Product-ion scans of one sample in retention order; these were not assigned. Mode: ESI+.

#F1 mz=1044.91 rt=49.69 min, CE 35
Mass,INTENSITY
899.10,999
597.22,554
439.35,416
421.41,288
719.05,264
525.08,249
543.17,191
701.15,123
579.40,103
707.01,88
457.19,75
683.16,56
718.42,51
883.04,47
736.57,41
381.35,39
864.61,30
560.70,26
409.33,26
615.05,26
403.33,24
882.34,23
507.16,22

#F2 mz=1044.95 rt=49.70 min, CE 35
Mass,INTENSITY
899.06,999
597.26,525
439.36,330
421.35,284
719.02,276
525.11,232
543.10,167
701.30,123
706.87,96
736.80,85
579.45,72
718.36,62
457.33,60
438.72,45
614.92,37
883.08,34
865.11,28
381.45,27
403.27,23
542.39,21
683.36,21
560.53,21

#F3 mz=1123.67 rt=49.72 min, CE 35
Mass,INTENSITY
1065.62,999
1066.62,597
1105.63,245
1067.71,216
1106.68,137
994.57,61
1107.63,50
995.58,39
1095.67,38
1037.70,34
863.49,26
1096.69,25
1038.77,25
864.42,23

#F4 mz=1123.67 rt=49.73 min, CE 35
Mass,INTENSITY
1065.58,999
1066.60,636
1105.54,200
1067.74,181
1106.63,136
994.65,71
1037.65,54
1107.65,52
995.61,52
1095.64,31
1038.62,29
863.54,22

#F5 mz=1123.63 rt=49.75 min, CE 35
Mass,INTENSITY
1065.59,999
1066.61,643
1105.62,235
1067.61,183
1106.64,164
994.58,78
1107.74,59
995.59,43
1095.55,40
863.48,34
1037.66,30
1061.61,29
1096.76,26
1038.72,21

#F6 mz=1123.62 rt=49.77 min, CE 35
Mass,INTENSITY
1065.56,999
1066.59,624
1105.61,252
1067.72,167
1106.64,135
994.67,86
1107.62,60
995.60,45
1095.59,42
1037.59,32
1038.60,30
863.46,22
1096.68,21

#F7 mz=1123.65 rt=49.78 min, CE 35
Mass,INTENSITY
1065.61,999
1066.62,637
1105.66,239
1067.62,184
1106.65,175
994.58,79
1107.73,50
995.55,46
1095.59,35
1038.67,32
1096.63,27
863.47,21

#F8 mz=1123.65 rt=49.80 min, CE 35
Mass,INTENSITY
1065.63,999
1066.65,624
1105.62,244
1067.69,196
1106.64,156
994.57,86
1107.67,46
1095.64,41
995.66,35
1096.73,33
1037.56,29
1061.75,23

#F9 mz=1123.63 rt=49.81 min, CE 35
Mass,INTENSITY
1065.63,999
1066.61,686
1105.68,280
1067.74,199
1106.66,162
994.62,76
1095.66,52
995.59,51
1107.69,47
1037.66,39
1038.74,34
1096.65,26
863.51,26

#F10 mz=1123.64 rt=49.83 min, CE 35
Mass,INTENSITY
1065.62,999
1066.67,593
1105.67,212
1067.78,170
1106.69,153
994.63,73
1107.80,42
1095.65,37
995.66,35
1037.63,31
1096.69,24
863.50,23

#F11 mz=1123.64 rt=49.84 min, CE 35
Mass,INTENSITY
1065.58,999
1066.64,619
1105.60,244
1067.67,189
1106.66,141
994.59,64
1107.79,48
995.53,45
1037.62,41
1038.64,33
1095.83,31
1096.72,21
863.58,20

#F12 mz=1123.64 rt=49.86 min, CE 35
Mass,INTENSITY
1065.64,999
1066.65,628
1105.68,229
1067.69,196
1106.70,160
994.55,90
1107.79,47
995.64,45
1095.64,44
1037.64,35
1038.61,26

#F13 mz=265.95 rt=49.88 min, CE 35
Mass,INTENSITY
249.00,999

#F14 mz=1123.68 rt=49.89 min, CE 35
Mass,INTENSITY
1065.61,999
1066.65,543
1105.64,223
1067.62,171
1106.63,134
994.61,67
1107.69,47
1037.68,38
995.52,36
1095.65,31
863.46,22
1096.74,22

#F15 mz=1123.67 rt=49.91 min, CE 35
Mass,INTENSITY
1065.60,999
1066.62,619
1105.63,241
1067.68,213
1106.65,154
994.61,59
1107.74,47
995.67,46
1037.65,30
1095.67,30
1061.65,29
1038.58,28
863.35,23
864.61,21
1096.68,20

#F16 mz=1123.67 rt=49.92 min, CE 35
Mass,INTENSITY
1065.63,999
1066.63,590
1105.57,226
1067.71,168
1106.62,153
994.61,62
1107.66,49
995.66,47
1037.62,36
1095.64,36
863.39,32
1096.61,21
1038.55,21

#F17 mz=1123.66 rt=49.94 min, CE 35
Mass,INTENSITY
1065.64,999
1066.62,598
1105.68,242
1067.63,190
1106.66,159
994.60,70
1107.68,49
1037.60,49
995.63,45
1095.52,33
863.49,28
898.62,21
1096.74,20

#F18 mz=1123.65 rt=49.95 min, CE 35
Mass,INTENSITY
1065.63,999
1066.63,569
1105.66,232
1067.59,183
1106.63,139
994.53,77
1107.72,56
995.53,40
1095.61,40
1037.64,30
1061.71,25
1038.70,24
863.45,24
1096.73,22

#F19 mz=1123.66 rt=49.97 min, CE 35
Mass,INTENSITY
1065.63,999
1066.61,573
1105.66,242
1067.60,194
1106.64,133
994.61,90
1107.65,51
995.64,45
1037.62,40
1095.66,34
1096.65,25
863.47,24
1038.60,21
898.46,20

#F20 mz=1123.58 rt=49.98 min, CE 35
Mass,INTENSITY
1065.61,999
1066.60,627
1105.63,224
1067.70,200
1106.65,161
994.56,74
1107.62,53
995.54,41
1037.64,40
1095.65,34
863.43,27
996.74,22
1038.65,22

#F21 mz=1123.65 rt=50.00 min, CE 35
Mass,INTENSITY
1065.63,999
1066.60,659
1105.66,270
1067.71,202
1106.66,179
994.59,79
995.58,57
1107.64,54
1037.60,45
1038.62,37
1095.55,31
863.52,25
1096.59,23
864.60,20

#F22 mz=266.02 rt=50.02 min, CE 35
Mass,INTENSITY
249.04,999

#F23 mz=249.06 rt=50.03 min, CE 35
Mass,INTENSITY
173.02,999
115.14,345
117.07,135
175.00,63
101.13,56
231.00,47

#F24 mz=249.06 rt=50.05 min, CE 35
Mass,INTENSITY
173.03,999
115.05,318
116.96,126
174.96,69
230.98,54
101.01,51

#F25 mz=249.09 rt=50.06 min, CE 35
Mass,INTENSITY
173.00,999
115.11,335
117.08,128
175.06,69
101.05,59
231.14,44

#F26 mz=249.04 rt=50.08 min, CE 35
Mass,INTENSITY
173.02,999
114.93,310
117.06,115
175.05,74
101.00,63
231.15,50
174.00,43

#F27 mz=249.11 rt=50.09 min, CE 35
Mass,INTENSITY
173.00,999
114.91,298
116.93,126
175.01,63
100.94,58
231.04,54
174.31,45

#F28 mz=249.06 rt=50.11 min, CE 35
Mass,INTENSITY
173.01,999
114.94,311
117.01,112
175.11,68
230.99,60
101.03,60
174.02,42
133.11,25

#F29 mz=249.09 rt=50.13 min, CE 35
Mass,INTENSITY
172.97,999
115.01,285
117.14,95
175.10,60
230.96,57
101.00,56
174.17,34
116.49,34
133.03,20

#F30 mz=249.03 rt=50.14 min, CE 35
Mass,INTENSITY
173.00,999
114.96,299
116.98,116
230.91,90
175.10,56
101.06,55
174.12,35
207.17,23

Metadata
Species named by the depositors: Lotus japonicus
MS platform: LTQ-FT (Thermo Fisher Scientific)
Run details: organism: Lotus japonicus; ecotype: B-129; tissue: stem
Dataset: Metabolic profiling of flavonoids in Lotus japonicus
